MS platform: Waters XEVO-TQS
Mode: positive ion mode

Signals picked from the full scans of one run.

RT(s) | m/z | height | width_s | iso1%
545 | 69.128 | 1.3e8 | 59 | -
545 | 69.000 | 1.3e8 | 67 | -
545 | 68.616 | 1.3e8 | 51 | -
548 | 359.782 | 1.3e8 | 159 | -
548 | 360.166 | 1.3e8 | 153 | -
550 | 145.336 | 1.3e8 | 137 | -
550 | 69.192 | 1.3e8 | 65 | -
550 | 69.064 | 1.3e8 | 65 | -
550 | 68.744 | 1.3e8 | 65 | -
550 | 68.808 | 1.3e8 | 69 | -
550 | 68.872 | 1.3e8 | 65 | -
550 | 68.936 | 1.3e8 | 67 | -
550 | 360.230 | 1.3e8 | 135 | -
550 | 68.680 | 1.3e8 | 51 | -
550 | 68.551 | 1.3e8 | 47 | -
550 | 69.320 | 1.2e8 | 47 | -
554 | 147.386 | 1.3e8 | 71 | -
554 | 147.322 | 1.3e8 | 100 | -
554 | 146.425 | 1.3e8 | 131 | -
554 | 145.400 | 1.3e8 | 102 | -
554 | 145.721 | 1.3e8 | 16 | -
554 | 145.913 | 1.3e8 | 16 | -
554 | 145.465 | 1.3e8 | 20 | -
554 | 146.041 | 1.3e8 | 16 | -
554 | 145.849 | 1.3e8 | 16 | -
554 | 145.977 | 1.3e8 | 16 | -
554 | 145.785 | 1.3e8 | 16 | -
554 | 145.657 | 1.3e8 | 16 | -
554 | 146.169 | 1.3e8 | 16 | -
554 | 144.376 | 1.3e8 | 73 | -
554 | 146.105 | 1.3e8 | 16 | -
554 | 145.593 | 1.3e8 | 16 | -
554 | 147.450 | 1.2e8 | 16 | -
554 | 145.529 | 1.2e8 | 16 | -
554 | 146.361 | 1.2e8 | 20 | -
554 | 146.233 | 1.1e8 | 16 | -
556 | 171.912 | 1.3e8 | 8 | -
556 | 172.040 | 1.3e8 | 10 | -
556 | 171.848 | 1.3e8 | 8 | -
556 | 171.976 | 1.3e8 | 8 | -
